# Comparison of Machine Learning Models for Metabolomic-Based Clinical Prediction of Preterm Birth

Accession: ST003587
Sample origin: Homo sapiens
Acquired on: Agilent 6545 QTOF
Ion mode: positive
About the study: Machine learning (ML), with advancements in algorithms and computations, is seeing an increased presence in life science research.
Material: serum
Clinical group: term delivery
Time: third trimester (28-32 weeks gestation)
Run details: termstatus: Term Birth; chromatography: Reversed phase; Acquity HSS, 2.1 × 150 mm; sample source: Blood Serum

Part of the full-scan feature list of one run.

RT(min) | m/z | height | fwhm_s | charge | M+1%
10.42 | 612.322 | 9.9e2 | 5 | 1 | 33
10.43 | 291.192 | 9.8e2 | 4 | - | -
10.43 | 606.305 | 8.3e2 | 6 | - | -
10.43 | 104.106 | 2.6e3 | 5 | - | -
10.43 | 782.529 | 1.3e3 | 12 | - | -
10.43 | 629.312 | 8.7e2 | 5 | - | -
10.44 | 281.156 | 3.9e3 | 6 | 2 | 22
10.44 | 140.068 | 2.9e3 | 6 | - | -
10.44 | 289.640 | 2.7e3 | 6 | 2 | 40
10.44 | 516.853 | 2.6e3 | 13 | - | -
10.44 | 636.404 | 1.9e3 | 15 | 1 | 30
10.44 | 402.759 | 1.3e3 | 13 | 2 | 45
10.44 | 633.926 | 1.1e3 | 13 | 2 | 63
10.44 | 341.207 | 1.0e3 | 8 | 1 | 24
10.45 | 482.359 | 1.8e3 | 7 | 1 | 32
10.45 | 263.197 | 1.1e3 | 14 | - | -
10.45 | 247.226 | 9.5e2 | 4 | - | -
10.45 | 623.298 | 9.4e2 | 7 | 1 | 34
10.45 | 308.278 | 8.4e2 | 5 | - | -
10.46 | 451.228 | 2.1e3 | 4 | 1 | 22
10.46 | 480.343 | 1.6e3 | 5 | 1 | 27
10.46 | 440.356 | 9.6e2 | 4 | - | -
10.47 | 331.223 | 2.0e3 | 8 | 1 | 24
10.48 | 317.208 | 1.2e3 | 5 | - | -
10.48 | 545.378 | 1.4e3 | 3 | 1 | 27
10.50 | 611.913 | 1.2e3 | 15 | - | -
10.50 | 504.350 | 3.1e3 | 3 | 1 | 28
10.50 | 277.179 | 2.5e3 | 4 | 1 | 17
10.50 | 203.106 | 2.3e3 | 4 | 1 | 14
10.50 | 503.257 | 2.2e3 | 3 | 1 | 25
10.50 | 441.283 | 1.1e3 | 4 | 1 | 32
10.51 | 161.096 | 6.3e3 | 4 | 1 | 10
10.51 | 315.134 | 5.2e3 | 5 | 1 | 18
10.51 | 249.124 | 4.0e3 | 4 | 2 | 30
10.51 | 199.093 | 2.0e3 | 4 | 2 | 24
10.51 | 497.242 | 1.7e3 | 3 | 1 | 25
10.51 | 178.580 | 1.2e3 | 3 | - | -
10.51 | 258.111 | 1.1e3 | 4 | 2 | 32
10.51 | 367.147 | 1.1e3 | 4 | - | -
10.51 | 300.089 | 1.1e3 | 4 | - | -
10.51 | 318.062 | 9.6e2 | 4 | - | -
10.51 | 575.332 | 4.9e3 | 3 | 1 | 30
10.51 | 57.069 | 1.5e3 | 4 | - | -
10.52 | 259.063 | 1.2e3 | 4 | - | -
10.52 | 497.318 | 6.3e3 | 13 | - | -
10.53 | 495.341 | 1.4e3 | 12 | - | -
10.55 | 614.391 | 2.7e3 | 13 | 2 | 65
10.55 | 494.840 | 2.6e3 | 12 | - | -
10.55 | 497.819 | 3.1e3 | 12 | 2 | 34
10.55 | 547.380 | 2.5e3 | 8 | - | -
10.55 | 625.391 | 9.5e2 | 4 | 1 | 41
10.56 | 737.500 | 4.4e3 | 10 | 1 | 33
10.57 | 321.239 | 9.5e2 | 5 | - | -
10.58 | 581.366 | 1.1e3 | 3 | 1 | 34
10.58 | 345.202 | 1.2e3 | 4 | - | -
10.59 | 510.353 | 9.3e2 | 6 | - | -
10.59 | 537.337 | 1.3e3 | 4 | 1 | 32
10.59 | 380.244 | 1.1e3 | 10 | 2 | 52
10.60 | 589.900 | 1.6e3 | 12 | 1 | 26
10.62 | 365.135 | 3.4e3 | 7 | 1 | 18
10.62 | 592.378 | 3.4e3 | 13 | 2 | 61
10.62 | 91.007 | 1.3e3 | 108 | - | -
10.63 | 493.311 | 1.5e3 | 3 | 1 | 37
10.63 | 475.305 | 6.4e3 | 12 | 2 | 48
10.63 | 449.285 | 1.2e3 | 4 | 1 | 30
10.64 | 472.827 | 2.6e3 | 12 | 2 | 50
10.64 | 361.234 | 1.7e3 | 4 | 1 | 25
10.64 | 405.259 | 1.2e3 | 4 | 1 | 30
10.64 | 593.381 | 8.5e2 | 12 | - | -
10.64 | 399.197 | 1.6e3 | 4 | 1 | 27
10.64 | 317.208 | 1.6e3 | 5 | 1 | 21
10.64 | 590.401 | 1.0e3 | 12 | - | -
10.65 | 236.164 | 2.7e3 | 4 | 1 | 20
10.66 | 335.182 | 1.6e3 | 4 | - | -
10.66 | 399.249 | 2.0e3 | 3 | 1 | 19
10.67 | 277.179 | 3.5e3 | 4 | 1 | 20
10.67 | 464.312 | 1.9e3 | 6 | 1 | 20
10.67 | 199.093 | 1.2e3 | 4 | 2 | 31
10.67 | 262.143 | 1.2e3 | 3 | - | -
10.67 | 178.580 | 2.4e3 | 4 | 2 | 22
10.67 | 142.976 | 1.0e3 | 54 | - | -
10.68 | 101.949 | 1.2e3 | 48 | - | -
10.69 | 694.477 | 1.1e3 | 10 | - | -
10.69 | 140.951 | 1.5e3 | 66 | - | -
10.70 | 283.223 | 3.0e3 | 5 | 1 | 14
10.70 | 687.438 | 9.4e2 | 14 | - | -
10.71 | 570.365 | 4.2e3 | 13 | - | -
10.72 | 693.474 | 3.5e3 | 10 | - | -
10.72 | 567.886 | 1.8e3 | 13 | 2 | 61
10.73 | 311.197 | 1.0e3 | 7 | - | -
10.74 | 503.353 | 1.0e3 | 7 | 1 | 32
10.74 | 91.504 | 3.9e3 | 141 | - | -
10.74 | 570.866 | 2.2e3 | 13 | 2 | 42
10.74 | 371.275 | 1.2e3 | 15 | - | -
10.76 | 453.292 | 5.9e3 | 11 | 2 | 44
10.76 | 373.233 | 9.7e2 | 4 | - | -
10.76 | 883.593 | 9.6e2 | 11 | - | -
10.77 | 327.249 | 1.7e3 | 11 | 1 | 19
10.77 | 508.374 | 1.1e3 | 7 | - | -
10.77 | 450.814 | 2.0e3 | 12 | 2 | 53
10.78 | 354.263 | 1.2e3 | 4 | - | -
10.78 | 549.355 | 9.2e2 | 11 | - | -
10.79 | 465.244 | 1.2e3 | 5 | - | -
10.80 | 545.874 | 2.0e3 | 13 | 1 | 21
10.80 | 233.189 | 9.7e2 | 4 | - | -
10.81 | 548.352 | 4.0e3 | 14 | - | -
10.81 | 665.424 | 1.6e3 | 13 | 2 | 58
10.81 | 335.124 | 1.1e3 | 4 | - | -
10.82 | 567.349 | 2.8e3 | 5 | - | -
10.82 | 157.083 | 1.3e3 | 78 | - | -
10.82 | 281.171 | 1.0e3 | 5 | - | -
10.82 | 546.375 | 1.3e3 | 11 | - | -
10.84 | 548.853 | 2.3e3 | 12 | - | -
10.85 | 124.964 | 1.2e3 | 111 | - | -
10.87 | 643.913 | 1.1e3 | 13 | - | -
10.87 | 409.197 | 2.1e3 | 4 | - | -
10.88 | 431.278 | 3.8e3 | 12 | 2 | 40
10.88 | 643.412 | 1.8e3 | 14 | 1 | 34
10.89 | 379.187 | 4.7e3 | 3 | 1 | 18
10.90 | 649.447 | 2.2e3 | 9 | 1 | 30
10.90 | 70.991 | 2.0e3 | 105 | - | -
10.90 | 428.801 | 1.3e3 | 11 | - | -
10.90 | 291.228 | 6.7e3 | 5 | 1 | 15
10.90 | 389.265 | 8.3e2 | 4 | - | -
10.91 | 354.262 | 1.2e3 | 3 | - | -
10.91 | 309.204 | 1.1e3 | 3 | - | -
10.91 | 518.366 | 9.9e2 | 4 | 1 | 36
10.92 | 567.349 | 3.0e3 | 3 | 1 | 33
10.92 | 331.222 | 2.2e3 | 5 | 1 | 16
10.92 | 343.223 | 1.9e3 | 4 | 1 | 20
10.92 | 640.934 | 8.5e2 | 15 | 2 | 75
10.92 | 69.994 | 4.5e3 | 114 | - | -
10.92 | 490.336 | 1.7e3 | 3 | 1 | 27
10.92 | 319.223 | 1.5e3 | 8 | 1 | 23
10.92 | 329.207 | 1.3e3 | 4 | - | -
10.92 | 341.206 | 1.1e3 | 3 | - | -
10.92 | 239.131 | 1.0e3 | 4 | - | -
10.92 | 313.213 | 9.0e2 | 10 | - | -
10.93 | 695.395 | 2.7e3 | 2 | 1 | 34
10.93 | 517.273 | 2.6e3 | 2 | 1 | 23
10.93 | 226.951 | 1.7e3 | 2 | - | -
10.93 | 839.568 | 1.4e3 | 9 | - | -
10.93 | 90.976 | 1.1e3 | 3 | - | -
10.93 | 345.238 | 9.6e2 | 4 | - | -
10.93 | 315.189 | 9.2e2 | 2 | - | -
10.93 | 353.205 | 8.3e2 | 2 | - | -
10.93 | 339.156 | 4.7e3 | 4 | 1 | 18
10.93 | 465.244 | 2.4e3 | 4 | 1 | 23
10.94 | 369.127 | 1.6e3 | 2 | 1 | 22
10.94 | 280.159 | 1.4e3 | 5 | - | -
10.94 | 523.861 | 1.9e3 | 12 | 1 | 20
10.95 | 526.840 | 2.0e3 | 14 | 2 | 42
10.95 | 182.961 | 1.1e3 | 97 | - | -
10.95 | 279.158 | 4.7e3 | 4 | - | -
10.96 | 149.023 | 5.3e3 | 4 | 1 | 10
10.96 | 579.291 | 2.4e3 | 3 | 1 | 30
10.96 | 526.339 | 3.6e3 | 14 | - | -
10.96 | 411.092 | 1.7e3 | 4 | - | -
10.97 | 324.216 | 1.7e3 | 5 | - | -
10.98 | 445.293 | 1.5e3 | 4 | 1 | 33
10.98 | 524.362 | 1.3e3 | 13 | - | -
10.99 | 621.900 | 1.3e3 | 11 | 2 | 41
11.01 | 795.541 | 1.4e3 | 11 | - | -
11.02 | 621.398 | 1.8e3 | 14 | - | -
11.03 | 618.920 | 1.0e3 | 12 | - | -
11.03 | 379.187 | 5.4e3 | 5 | 1 | 21
11.04 | 409.265 | 2.2e3 | 11 | 2 | 38
11.04 | 354.263 | 1.9e3 | 4 | 1 | 27
11.04 | 309.205 | 1.4e3 | 3 | - | -
11.04 | 502.349 | 9.6e2 | 13 | - | -
11.05 | 353.207 | 1.3e3 | 4 | 1 | 22
11.06 | 504.326 | 3.9e3 | 12 | 1 | 18
11.06 | 501.848 | 1.9e3 | 12 | - | -
11.07 | 605.421 | 1.0e3 | 9 | - | -
11.08 | 503.353 | 1.1e3 | 4 | - | -
11.09 | 327.228 | 2.9e3 | 4 | 1 | 22
11.10 | 504.827 | 1.9e3 | 12 | - | -
11.10 | 596.908 | 1.1e3 | 14 | - | -
11.11 | 459.327 | 1.6e3 | 4 | 1 | 27
11.12 | 415.301 | 2.6e3 | 4 | 1 | 22
11.12 | 599.385 | 2.0e3 | 14 | 2 | 68
11.13 | 283.223 | 5.9e3 | 5 | - | -
11.14 | 327.249 | 5.5e3 | 4 | 1 | 14
11.14 | 371.275 | 3.7e3 | 4 | 1 | 18
11.14 | 186.583 | 1.5e3 | 3 | - | -
11.19 | 751.516 | 1.4e3 | 9 | - | -
11.19 | 479.835 | 1.4e3 | 13 | 2 | 64
11.20 | 297.239 | 1.0e3 | 11 | - | -
11.21 | 482.313 | 3.3e3 | 11 | 2 | 48
11.22 | 361.176 | 1.4e3 | 6 | 1 | 33
11.23 | 577.372 | 2.2e3 | 12 | 2 | 59
11.24 | 581.364 | 2.4e3 | 3 | 1 | 34
11.26 | 345.238 | 8.4e2 | 8 | - | -
11.27 | 201.975 | 1.2e3 | 87 | - | -
11.27 | 574.894 | 1.1e3 | 13 | - | -
11.29 | 349.176 | 1.1e3 | 4 | - | -
11.29 | 391.186 | 9.2e2 | 9 | - | -
11.30 | 479.260 | 1.2e3 | 7 | 1 | 26
11.32 | 211.112 | 1.0e3 | 4 | 2 | 34
11.32 | 439.187 | 2.1e3 | 3 | 1 | 29
